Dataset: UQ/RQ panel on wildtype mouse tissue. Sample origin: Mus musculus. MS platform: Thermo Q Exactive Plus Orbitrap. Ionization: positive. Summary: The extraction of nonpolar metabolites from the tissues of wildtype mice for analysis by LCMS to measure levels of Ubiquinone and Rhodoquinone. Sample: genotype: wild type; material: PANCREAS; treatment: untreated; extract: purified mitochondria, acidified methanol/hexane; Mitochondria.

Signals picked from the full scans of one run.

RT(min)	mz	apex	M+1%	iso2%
5.48	836.744	3.0e4	67	-
5.48	790.575	3.0e4	-	-
5.48	977.717	2.6e4	-	-
5.48	804.498	2.3e4	71	-
5.48	911.740	2.2e4	-	-
5.48	885.701	2.1e4	-	-
5.49	824.598	7.6e4	52	25
5.49	829.718	2.8e4	-	-
5.49	855.746	2.7e4	76	-
5.49	774.583	2.6e4	-	-
5.49	738.522	2.6e4	-	-
5.50	893.718	5.0e4	-	-
5.50	730.432	4.3e4	-	-
5.50	688.500	3.4e4	-	-
5.50	921.732	3.4e4	-	-
5.50	828.706	3.3e4	-	-
5.50	888.785	3.3e4	-	-
5.50	694.673	3.2e4	-	-
5.50	764.718	2.8e4	-	-
5.50	883.760	2.6e4	-	-
5.50	924.740	2.6e4	-	-
5.50	745.662	2.3e4	-	-
5.51	918.754	7.6e4	86	-
5.51	972.769	4.5e4	65	35
5.51	888.775	3.2e4	-	-
5.51	800.758	2.9e4	-	-
5.51	854.732	2.8e4	-	-
5.51	661.497	2.6e4	-	-
5.53	822.740	3.7e4	62	-
5.53	923.750	2.7e4	-	-
5.54	894.721	3.2e4	-	-
5.54	601.463	2.3e4	-	-
5.54	832.624	2.0e4	-	-
5.55	949.727	3.7e4	65	-
5.55	789.621	2.6e4	-	-
5.56	748.708	2.7e4	-	-
5.56	966.694	2.2e4	-	-
5.57	679.678	2.8e4	-	-
5.57	806.578	2.6e4	-	-
5.60	658.510	3.2e4	-	-
5.60	753.511	2.8e4	-	-
5.60	601.468	2.7e4	-	-
5.60	655.496	2.6e4	-	-
5.61	840.692	5.6e4	-	-
5.61	730.424	5.2e4	-	-
5.61	921.741	3.9e4	52	-
5.61	625.399	3.9e4	-	-
5.61	669.425	3.5e4	-	-
5.61	656.517	2.7e4	-	-
5.61	717.431	2.2e4	51	-
5.62	919.717	2.4e4	-	-
5.62	659.506	2.3e4	-	-
5.63	841.693	4.8e4	-	-
5.63	645.495	3.4e4	45	-
5.63	642.509	3.3e4	-	-
5.63	875.560	2.8e4	-	-
5.63	603.443	2.2e4	44	-
5.63	776.573	2.1e4	-	-
5.64	688.522	4.0e4	-	-
5.64	614.486	3.4e4	-	-
5.64	854.579	2.1e4	-	-
5.64	777.593	2.1e4	-	-
5.65	873.683	2.5e4	-	-
5.65	687.404	2.4e4	-	-
5.66	899.713	6.2e4	78	-
5.66	787.611	3.0e4	-	-
5.66	863.632	2.4e4	69	-
5.67	915.671	3.4e4	-	-
5.67	873.692	2.7e4	-	-
5.67	612.512	2.6e4	-	-
5.68	847.656	2.7e4	-	-
5.68	755.695	2.5e4	47	-
5.69	842.709	4.9e4	-	-
5.69	686.643	3.8e4	54	16
5.69	897.756	3.1e4	-	-
5.70	868.740	5.3e4	-	-
5.70	811.591	3.5e4	-	-
5.71	893.700	3.8e4	-	-
5.71	870.752	2.7e4	-	-
5.72	794.630	4.9e4	-	-
5.72	750.523	2.8e4	-	-
5.74	810.590	7.6e4	-	-
5.74	869.733	4.4e4	-	-
5.74	980.738	2.6e4	-	-
5.74	898.767	2.3e4	-	-
5.74	899.733	2.2e4	-	-
5.75	852.620	3.6e4	75	-
5.75	753.518	2.7e4	-	-
5.76	852.628	4.3e4	-	-
5.76	780.554	3.6e4	39	-
5.76	845.729	2.6e4	-	-
5.76	840.781	2.6e4	-	-
5.76	892.822	2.2e4	-	-
5.77	647.420	5.8e4	61	-
5.78	679.472	3.7e4	-	-
5.78	675.666	3.7e4	66	-
5.78	900.736	3.2e4	-	-
5.78	695.445	2.7e4	-	-
5.78	796.538	2.4e4	-	-
5.79	697.649	5.5e4	37	-
